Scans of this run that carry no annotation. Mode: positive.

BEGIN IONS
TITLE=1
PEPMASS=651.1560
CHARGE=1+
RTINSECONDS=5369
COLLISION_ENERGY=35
271.0367 100
519.0925 58
565.0096 5
433.0846 4
475.0865 3
403.0598 2
633.1906 1
607.1250 1
313.1819 1
END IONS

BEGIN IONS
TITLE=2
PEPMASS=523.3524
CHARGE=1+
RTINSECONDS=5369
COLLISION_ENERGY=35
506.4149 100
184.9842 31
505.6749 16
186.1378 7
END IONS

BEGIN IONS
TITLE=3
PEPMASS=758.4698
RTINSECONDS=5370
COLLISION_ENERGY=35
461.3507 100
534.3883 34
466.3824 29
465.3724 28
529.4878 27
605.2916 27
511.2903 21
307.2886 13
533.5621 12
547.3125 9
369.4116 7
560.9783 6
229.1478 5
596.6573 5
419.3883 5
443.3492 4
739.9323 4
543.5133 4
698.7631 3
385.1690 3
314.2125 3
637.4405 3
252.9895 3
535.5793 3
479.3442 3
493.3608 3
485.4675 3
343.2519 3
END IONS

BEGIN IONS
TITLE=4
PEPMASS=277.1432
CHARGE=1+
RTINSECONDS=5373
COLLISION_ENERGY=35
235.1379 100
82.9272 77
259.1853 26
249.0784 14
123.1024 10
195.2108 10
248.1185 9
135.0681 8
150.0397 7
161.0681 7
231.1797 6
122.0789 6
262.1614 5
189.0175 5
205.1241 5
257.2770 5
149.1266 5
193.2016 5
268.1742 4
207.2009 4
119.0548 4
227.0982 4
217.1937 4
106.0291 3
121.0070 3
245.1100 3
201.0602 3
106.9196 3
END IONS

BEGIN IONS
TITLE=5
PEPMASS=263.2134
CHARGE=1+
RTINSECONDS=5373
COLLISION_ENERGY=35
122.9828 100
104.9357 50
END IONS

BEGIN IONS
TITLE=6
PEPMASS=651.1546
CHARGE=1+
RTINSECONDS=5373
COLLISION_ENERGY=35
271.0716 100
519.0737 54
565.0661 7
433.0622 4
475.1200 4
403.1174 3
632.5922 2
END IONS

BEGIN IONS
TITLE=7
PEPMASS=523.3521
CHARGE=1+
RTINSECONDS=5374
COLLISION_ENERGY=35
506.3630 100
184.9977 35
505.3550 7
186.0285 6
464.2549 1
259.1094 1
END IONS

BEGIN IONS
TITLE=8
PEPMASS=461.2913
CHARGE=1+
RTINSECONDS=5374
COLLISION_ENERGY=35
443.2108 100
279.1647 73
369.2908 41
297.2813 32
193.0315 20
261.1642 19
405.3530 13
351.3717 13
164.9264 9
311.2560 9
207.0419 9
331.2877 8
273.3080 8
179.0370 7
327.2687 7
161.0137 7
224.7964 6
377.2376 6
426.2389 6
446.2037 6
209.0086 5
329.1706 5
365.2763 5
148.9212 5
380.3710 5
229.0807 4
276.8657 4
197.1221 4
END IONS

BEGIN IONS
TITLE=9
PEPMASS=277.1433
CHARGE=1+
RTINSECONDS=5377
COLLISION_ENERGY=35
235.1629 100
259.0507 72
82.9610 60
195.2140 15
249.1188 15
245.1317 14
217.1927 12
231.1501 11
122.0923 10
262.2462 9
163.0096 9
150.1274 9
203.0218 8
161.0958 6
123.0314 6
121.1294 5
219.8983 5
181.0833 5
146.9204 5
235.9592 5
229.1670 5
213.0774 4
207.0519 4
149.0487 4
233.0904 4
201.0995 4
197.2011 4
179.0034 4
END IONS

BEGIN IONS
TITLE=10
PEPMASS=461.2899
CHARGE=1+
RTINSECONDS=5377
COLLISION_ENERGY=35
443.3831 100
279.1870 36
297.0880 33
369.2987 30
192.8575 19
351.4100 17
403.2981 14
243.2551 13
207.0393 13
415.3235 13
329.3555 11
444.2975 8
182.9542 8
387.2070 7
137.0379 7
363.3137 7
299.1721 6
212.8340 6
260.9285 6
355.1048 5
371.1982 5
399.0878 5
237.1454 5
417.2365 5
147.0561 5
155.1205 5
327.1630 5
407.4243 5
END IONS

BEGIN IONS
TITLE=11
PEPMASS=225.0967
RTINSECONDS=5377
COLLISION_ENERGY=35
207.0825 100
183.9878 53
182.9828 29
178.8608 18
197.1633 17
168.9346 12
189.0548 12
165.0249 11
146.9521 8
208.1412 7
155.0621 7
195.1528 6
209.0505 6
109.1449 5
201.7778 5
110.8947 4
123.0605 3
124.9269 3
196.1922 3
163.1464 3
176.9612 3
167.1248 3
154.0782 3
143.1675 2
157.0355 2
83.1058 2
120.9601 2
152.8762 2
END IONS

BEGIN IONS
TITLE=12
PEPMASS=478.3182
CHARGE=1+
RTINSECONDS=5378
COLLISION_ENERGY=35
460.2033 100
461.1950 94
419.4009 21
295.3276 20
462.7838 18
166.9021 15
285.3346 14
418.0027 13
363.2859 12
281.2722 11
374.0242 11
203.1565 11
242.0655 10
396.3890 10
448.2310 10
248.0691 10
433.2014 9
437.4031 9
391.2351 9
325.2824 9
432.2334 9
297.0067 8
367.4496 8
420.2065 8
179.1796 8
240.0789 8
394.7017 8
309.1544 8
END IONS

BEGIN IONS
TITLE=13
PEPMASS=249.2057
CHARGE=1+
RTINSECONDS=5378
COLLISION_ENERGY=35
173.0779 100
115.0727 26
231.1118 25
123.0114 17
117.0110 14
104.9670 11
174.9390 8
100.9805 7
221.1730 7
191.1518 4
203.0598 3
189.0764 2
207.2539 2
193.2094 2
134.9579 2
234.0222 2
205.0606 2
132.8823 2
151.0834 1
96.9810 1
95.0360 1
111.1469 1
161.1353 1
END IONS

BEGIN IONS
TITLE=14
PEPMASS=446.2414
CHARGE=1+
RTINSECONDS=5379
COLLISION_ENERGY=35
430.1986 100
429.3863 92
410.3421 89
411.3027 64
338.9050 61
296.3022 49
427.7747 46
390.3015 37
415.3364 35
313.3131 33
357.1035 29
270.7843 28
387.8059 25
238.8256 21
369.3300 20
371.7601 20
400.6884 18
365.1743 17
281.1820 13
303.3088 13
263.1568 11
383.2248 11
397.3977 10
361.2792 10
254.7762 9
401.9411 9
418.2440 9
194.9748 8
END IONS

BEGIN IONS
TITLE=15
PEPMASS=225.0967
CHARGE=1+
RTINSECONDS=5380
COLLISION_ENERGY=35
206.9721 100
183.9430 43
182.9046 20
104.9400 17
197.1293 15
164.9934 14
188.8932 13
169.0517 11
209.0692 11
178.9907 11
210.1974 10
155.0010 7
147.0634 6
167.1353 6
208.0580 5
137.0590 5
111.0622 4
201.7889 3
100.0227 3
195.2421 3
150.9794 3
124.9445 3
153.9509 3
128.9814 2
134.9951 2
166.0453 2
149.1113 2
133.0213 2
END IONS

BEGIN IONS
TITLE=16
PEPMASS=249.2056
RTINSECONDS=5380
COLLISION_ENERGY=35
172.9826 100
231.0854 18
123.0064 15
116.9482 12
174.9020 10
104.9456 9
100.9212 8
221.1091 5
207.0854 3
203.1322 3
191.1744 3
193.0346 3
188.9575 3
234.1297 2
132.8804 1
95.0665 1
END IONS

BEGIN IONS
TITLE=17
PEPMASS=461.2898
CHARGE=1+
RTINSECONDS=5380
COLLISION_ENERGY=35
443.3605 100
297.0096 75
279.2437 66
369.3503 30
207.1875 28
193.1373 27
351.3178 23
363.1997 19
261.2567 17
164.9912 17
288.7361 15
225.0245 14
419.8731 14
255.0284 12
151.0299 10
339.3734 10
403.4048 10
241.1273 9
363.8219 9
444.3159 9
395.9355 9
345.2917 8
425.2728 8
381.3405 8
430.0129 8
417.2944 8
171.0129 8
415.3241 8
END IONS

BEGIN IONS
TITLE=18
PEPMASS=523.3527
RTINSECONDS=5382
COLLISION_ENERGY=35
505.3292 100
184.9743 32
END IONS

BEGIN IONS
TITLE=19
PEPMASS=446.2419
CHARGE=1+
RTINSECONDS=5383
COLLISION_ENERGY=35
428.6567 100
429.4758 83
339.0409 31
380.2409 24
383.4005 20
427.7643 19
384.6850 16
415.4739 12
359.8182 11
346.3096 10
410.6622 9
431.1169 8
369.1399 7
361.9445 7
430.1894 7
205.2116 6
372.2764 6
126.9093 5
390.3557 5
286.2712 5
426.3891 5
409.4979 4
333.2074 4
296.1600 3
181.1785 3
374.1474 3
386.2039 3
END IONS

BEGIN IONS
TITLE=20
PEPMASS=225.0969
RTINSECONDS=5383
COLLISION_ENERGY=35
206.9261 100
183.9846 61
183.1652 24
197.0547 17
209.0460 16
165.0816 14
179.0796 11
169.0633 10
208.0865 10
181.0574 9
189.1912 7
147.0792 7
155.1583 7
109.0363 6
210.1160 6
141.1565 5
100.0316 5
153.9882 5
151.0354 4
137.0114 4
149.1441 4
105.0737 3
111.1442 3
123.1588 3
166.9068 2
127.1067 2
153.0900 2
166.1084 2
END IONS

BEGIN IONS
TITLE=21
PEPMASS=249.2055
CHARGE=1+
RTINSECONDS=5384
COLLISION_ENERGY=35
172.9866 100
114.8999 34
231.1000 21
123.0717 14
117.0010 12
174.9892 10
105.0096 8
100.9051 4
193.0763 4
203.1971 4
221.1870 3
205.0293 3
217.0987 2
213.2012 2
234.2142 2
201.1780 2
145.1696 2
191.0003 1
END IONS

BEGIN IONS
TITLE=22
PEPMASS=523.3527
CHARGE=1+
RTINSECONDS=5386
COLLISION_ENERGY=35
505.3177 100
184.9857 27
184.3511 3
END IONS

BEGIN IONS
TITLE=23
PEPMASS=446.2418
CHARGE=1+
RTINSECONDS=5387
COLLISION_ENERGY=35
338.7366 100
396.8725 59
366.2437 42
247.0344 41
357.9200 38
383.4145 35
429.3758 33
337.9299 29
386.2375 28
330.3430 24
333.0236 24
410.4691 23
401.4347 19
430.0089 19
385.1581 18
193.0500 18
388.4301 16
411.1048 16
309.1029 15
402.1551 13
407.2219 12
337.2638 11
194.1199 11
215.1536 10
END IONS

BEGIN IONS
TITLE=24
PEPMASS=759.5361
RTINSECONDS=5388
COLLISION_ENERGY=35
462.3336 100
461.3943 40
530.5632 23
741.4351 23
529.6884 20
606.4264 16
568.1436 15
480.2360 14
444.4032 12
519.1813 11
307.3630 9
542.3781 9
352.9944 8
431.1683 7
288.9978 7
428.3948 7
531.3033 7
364.6713 6
228.2269 6
393.4493 6
548.5327 6
241.1416 5
329.0660 5
617.4297 5
537.2411 5
468.9338 5
462.9365 5
599.3565 5
END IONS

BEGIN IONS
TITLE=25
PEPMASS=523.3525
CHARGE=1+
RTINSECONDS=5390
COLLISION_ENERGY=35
505.3610 100
185.0187 31
END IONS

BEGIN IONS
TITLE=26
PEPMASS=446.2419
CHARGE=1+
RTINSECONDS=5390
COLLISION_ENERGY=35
429.4909 100
373.3225 22
248.8608 18
411.2407 12
337.4078 11
431.2118 11
403.1393 9
195.0299 8
350.2314 8
394.1436 7
317.0235 7
276.0365 7
340.0658 6
210.9942 5
358.8637 5
144.1127 5
255.1797 5
260.8995 5
363.3376 5
437.8800 4
197.0384 4
316.1729 4
217.1579 4
313.8525 4
409.0603 4
357.3007 4
388.9547 3
417.2133 3
END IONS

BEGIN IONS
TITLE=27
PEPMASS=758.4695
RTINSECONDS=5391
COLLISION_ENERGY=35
461.4185 100
529.3951 37
443.4518 32
547.3489 20
605.3677 20
511.4346 19
307.0757 17
479.3600 15
740.3806 8
533.3112 7
493.2061 7
623.5016 5
596.4926 5
421.4081 5
377.0938 5
350.9726 5
586.3885 5
612.7165 5
396.3640 5
723.1924 4
553.5088 4
429.2145 4
561.3347 4
484.7656 4
260.0083 4
363.3247 3
504.9041 3
668.3301 3
END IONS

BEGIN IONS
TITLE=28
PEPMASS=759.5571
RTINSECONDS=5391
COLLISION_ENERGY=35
462.4605 100
530.4974 69
461.4026 32
229.0297 29
741.6714 23
443.2255 22
519.5432 20
512.4042 16
544.4100 15
480.4210 14
307.3555 13
647.7220 13
631.3203 13
625.4162 12
691.6392 12
370.4264 11
511.3608 10
497.4934 10
605.1823 10
479.0889 9
573.5255 9
485.2944 9
639.3146 8
547.8376 8
596.6997 8
605.9479 8
571.4377 8
731.4637 7
END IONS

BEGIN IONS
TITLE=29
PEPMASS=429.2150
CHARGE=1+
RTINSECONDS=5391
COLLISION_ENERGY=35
411.3393 100
383.3014 97
341.0469 52
410.2738 30
371.2223 29
355.2875 21
357.2837 20
165.0253 18
205.1729 16
196.9859 16
208.9851 15
380.3093 15
338.8889 14
195.2302 13
257.2540 12
350.2011 12
309.3047 11
295.1170 11
381.2383 11
372.1621 10
251.1935 10
333.2387 10
171.1185 9
318.8387 9
329.3170 8
225.2753 8
288.2685 8
313.1242 8
END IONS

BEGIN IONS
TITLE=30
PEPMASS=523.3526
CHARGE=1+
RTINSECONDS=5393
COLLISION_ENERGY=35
506.3824 100
185.0031 23
505.6978 8
186.0808 5
507.2731 1
END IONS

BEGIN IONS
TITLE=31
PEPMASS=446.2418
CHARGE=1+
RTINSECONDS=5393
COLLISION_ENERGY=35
428.7284 100
429.4267 86
401.2764 35
431.3310 27
411.5047 24
340.0185 22
332.1860 19
371.1219 18
342.9275 17
142.9442 17
383.2979 13
347.2856 12
257.2710 12
387.2879 11
373.1740 10
159.1146 10
426.3924 9
271.3327 9
404.4902 9
313.2187 8
389.4266 8
398.2060 7
155.8142 7
361.3605 7
155.0651 6
363.2389 6
220.0575 6
245.0478 6
END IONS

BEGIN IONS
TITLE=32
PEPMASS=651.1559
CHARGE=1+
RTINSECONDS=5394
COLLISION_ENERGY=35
271.0966 100
519.1987 64
565.0460 6
433.1114 5
475.0992 3
632.3998 2
313.1049 2
403.1572 2
633.4625 1
500.9714 1
END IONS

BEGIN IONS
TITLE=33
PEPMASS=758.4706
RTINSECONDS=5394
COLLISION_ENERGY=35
461.3837 100
529.4025 24
443.3139 12
479.2476 9
307.2894 9
605.4433 9
561.3340 9
622.9970 8
547.3760 8
511.3496 8
740.3158 7
351.2842 7
233.1580 5
694.8294 5
369.3864 4
229.2229 4
596.5455 4
722.3388 4
712.2820 4
554.2781 4
379.4152 3
475.3801 3
571.0602 3
340.1307 3
390.9880 3
572.3033 3
227.2031 3
503.2558 3
END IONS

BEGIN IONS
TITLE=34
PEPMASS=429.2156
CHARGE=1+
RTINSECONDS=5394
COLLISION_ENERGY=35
411.3268 100
383.2970 68
341.1821 28
371.4213 25
165.0018 25
401.2436 17
339.2462 17
176.9247 15
304.0666 15
327.0981 15
295.2658 14
201.1809 12
297.2440 11
275.2352 11
373.4357 10
393.2415 9
410.4739 9
388.2635 9
315.6593 8
384.3990 8
303.3073 7
414.2921 7
175.0424 7
273.1043 6
380.0992 6
293.3644 6
163.1124 6
423.4477 6
END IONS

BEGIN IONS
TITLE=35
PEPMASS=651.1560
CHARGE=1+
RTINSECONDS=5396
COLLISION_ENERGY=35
271.0484 100
519.1681 65
565.1817 6
433.0506 5
475.2023 4
632.8984 3
403.1665 2
563.3863 1
607.1304 1
313.1999 1
END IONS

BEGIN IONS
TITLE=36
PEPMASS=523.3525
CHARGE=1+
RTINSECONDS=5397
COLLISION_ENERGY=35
506.3646 100
185.0351 25
186.0389 6
259.0586 1
507.1402 1
END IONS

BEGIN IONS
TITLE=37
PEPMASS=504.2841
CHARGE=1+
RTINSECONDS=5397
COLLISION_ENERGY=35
397.1582 100
486.9742 54
486.0396 35
469.3840 14
468.7116 14
263.1557 13
455.3790 8
250.9042 7
206.9750 7
419.2554 7
159.0830 6
339.6577 6
415.9423 5
414.8581 5
321.0873 5
179.1386 5
311.1802 4
200.9197 4
324.3874 4
374.1109 3
445.3118 3
286.1563 3
274.9943 3
302.2614 3
341.2860 3
333.3079 3
241.1287 3
181.1357 3
END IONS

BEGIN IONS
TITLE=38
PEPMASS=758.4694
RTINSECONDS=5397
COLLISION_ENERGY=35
461.3843 100
547.3083 47
605.5225 42
529.3151 38
307.1421 26
479.3892 23
511.3420 15
443.4891 14
437.0702 14
373.4354 10
229.0190 8
543.0873 8
407.2672 8
673.4695 7
694.4967 6
697.4720 6
579.1793 6
529.9543 6
740.2918 6
569.1301 6
351.3441 5
296.9943 5
519.4107 5
740.9072 5
429.1055 4
299.0458 4
691.1410 4
682.8315 4
END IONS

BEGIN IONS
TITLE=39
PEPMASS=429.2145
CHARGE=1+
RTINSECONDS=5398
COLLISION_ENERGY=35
411.1000 100
383.3008 31
411.8322 23
341.1248 14
327.3437 14
311.3256 12
165.0436 12
371.4441 12
257.0387 12
365.3869 10
221.1168 10
255.1303 9
350.2723 9
393.3777 9
369.3699 8
279.0197 7
204.2145 7
337.3076 7
267.7467 7
174.9011 6
265.2640 6
339.9385 6
159.1895 6
310.0805 6
401.2105 5
370.4310 5
286.8557 5
373.4547 5
END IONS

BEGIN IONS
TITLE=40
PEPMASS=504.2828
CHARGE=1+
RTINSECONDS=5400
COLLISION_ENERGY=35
397.1039 100
469.0250 19
487.3621 12
460.3215 9
207.2050 8
297.3590 7
250.8514 6
468.1992 6
458.8958 6
203.1810 5
444.5215 4
381.2748 4
448.1676 3
473.1870 3
267.0868 3
448.7756 3
189.1156 3
279.2116 3
263.2857 3
254.3178 3
240.2880 2
295.1131 2
392.4162 2
260.2699 2
420.3593 2
243.7237 2
146.9932 2
412.1676 2
END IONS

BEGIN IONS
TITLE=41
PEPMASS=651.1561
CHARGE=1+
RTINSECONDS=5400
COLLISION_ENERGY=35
271.1365 100
519.1433 59
565.0923 8
433.1398 6
475.1048 3
633.3830 2
313.0727 2
501.1229 2
403.2217 1
632.5500 1
END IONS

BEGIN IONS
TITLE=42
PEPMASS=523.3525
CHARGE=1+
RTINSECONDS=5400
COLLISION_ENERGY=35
506.3977 100
185.0550 28
505.5945 21
186.1015 6
296.1314 1
507.1979 1
END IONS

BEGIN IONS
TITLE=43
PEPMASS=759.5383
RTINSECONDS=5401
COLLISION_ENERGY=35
462.4471 100
461.3073 42
606.4938 35
530.2537 34
512.3204 26
548.3738 24
529.4348 21
503.0911 19
308.2528 17
741.2513 16
561.8826 15
444.5214 15
544.5342 12
497.3377 11
419.3636 10
555.3342 10
500.2856 10
531.2689 10
685.5402 9
535.2271 9
571.1159 8
253.7425 8
577.4874 8
297.1420 7
474.0451 7
230.0304 7
591.5629 7
627.6113 7
END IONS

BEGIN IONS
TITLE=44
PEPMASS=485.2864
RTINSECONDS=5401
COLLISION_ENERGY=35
467.2628 100
468.1133 90
411.1113 23
397.1994 21
403.1867 16
383.2869 14
281.1876 14
436.4225 13
425.4252 13
422.1366 11
475.7926 11
305.1910 10
439.5115 10
273.7404 10
367.1866 9
266.9969 9
253.1191 9
363.0242 8
471.3685 8
415.9057 8
389.0602 7
195.0779 7
423.0746 7
331.2367 7
313.3180 6
243.1007 6
286.1074 6
409.3083 6
END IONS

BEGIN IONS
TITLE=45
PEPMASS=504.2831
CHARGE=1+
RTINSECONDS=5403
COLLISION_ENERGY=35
397.0422 100
486.7886 52
486.0499 20
468.5278 15
251.0899 10
234.8969 7
351.1634 6
295.2164 5
471.7431 5
333.3334 4
371.0389 4
343.9171 4
309.1287 3
410.3531 3
297.2239 3
183.2015 3
429.2289 3
355.1748 3
469.4116 3
436.3657 2
305.3721 2
265.0826 2
201.0717 2
476.3249 2
320.9416 2
444.0869 2
487.4540 2
257.1925 2
END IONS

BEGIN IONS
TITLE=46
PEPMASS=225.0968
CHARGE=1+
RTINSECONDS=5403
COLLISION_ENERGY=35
206.9487 100
183.9525 44
182.9418 21
189.1308 13
197.0052 12
169.1187 11
179.1019 11
165.1431 10
147.0142 8
208.0497 7
105.0437 6
151.0573 6
154.9126 5
167.0682 5
109.0033 5
210.1292 4
181.0325 4
120.9423 4
177.1571 3
148.9123 3
126.8636 2
163.1235 2
123.1221 2
209.0453 2
153.0015 2
163.9020 2
110.8672 2
141.0754 2
END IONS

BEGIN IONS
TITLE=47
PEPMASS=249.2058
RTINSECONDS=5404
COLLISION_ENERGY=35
172.9658 100
114.9453 33
231.0524 19
116.9396 11
123.0096 10
105.0457 8
174.9421 6
193.1136 3
189.0211 3
133.0042 2
191.1393 2
205.1545 2
221.0911 2
207.1481 2
150.9299 2
173.9097 1
134.9844 1
161.0867 1
END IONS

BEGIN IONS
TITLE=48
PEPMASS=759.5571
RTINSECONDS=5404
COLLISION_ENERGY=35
462.3885 100
530.3220 58
741.6088 55
461.3204 54
606.5420 36
548.5031 31
444.5117 29
319.0038 24
713.2490 23
698.5428 21
478.3840 20
575.5089 20
513.2758 19
705.9803 18
428.4141 18
515.2935 18
629.3093 17
330.8958 17
742.4024 17
537.1884 16
481.2626 15
591.3973 15
443.2039 15
470.3447 15
605.6664 15
426.2598 14
544.0872 14
553.4001 14
END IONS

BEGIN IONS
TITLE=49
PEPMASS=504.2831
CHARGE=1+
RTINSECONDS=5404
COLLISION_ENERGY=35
487.3244 100
397.0672 28
398.1146 28
445.0767 22
373.2888 17
488.3111 14
420.4254 14
486.4314 13
469.9918 12
278.3222 10
436.2364 10
312.1689 10
469.0653 10
437.2186 10
407.1995 9
477.2381 9
195.8995 9
261.3284 9
207.1893 8
431.2466 8
313.0579 8
447.2557 7
387.0804 7
405.4858 7
423.1639 6
286.8877 6
283.1712 6
227.2212 5
END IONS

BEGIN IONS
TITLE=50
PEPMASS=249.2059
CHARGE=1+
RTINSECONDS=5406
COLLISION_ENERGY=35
173.0397 100
114.9451 30
231.0823 19
123.0347 12
116.9016 12
175.0132 11
105.0263 10
100.9112 6
221.0010 4
203.1365 4
191.1051 3
207.1019 2
132.9055 2
205.1568 2
151.0053 1
234.0294 1
193.1165 1
187.1986 1
189.1507 1
END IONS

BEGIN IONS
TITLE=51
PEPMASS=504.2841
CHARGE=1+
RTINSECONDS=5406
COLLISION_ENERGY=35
487.3423 100
398.1548 45
445.2167 26
397.1613 21
407.3003 21
488.0804 19
486.5175 10
373.6650 9
396.4727 9
431.3940 8
469.4345 8
350.6700 8
217.1792 8
293.0961 8
195.0722 7
339.7852 7
227.1663 7
333.1961 7
459.3838 7
330.1160 7
351.6579 6
381.4626 6
447.3297 6
403.4655 5
287.1503 5
380.3231 5
362.1978 5
190.9727 5
END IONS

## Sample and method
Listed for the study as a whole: Petroselinum crispum, blank sample
Mass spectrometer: LTQ-FT (Thermo Fisher Scientific)
Run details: treatment: greenhouse grown, 15N labeled; tissue: shoot; cultivar: Paramount; organism: Petroselinum crispum
Title: LC-MS analysis of parsley
Repository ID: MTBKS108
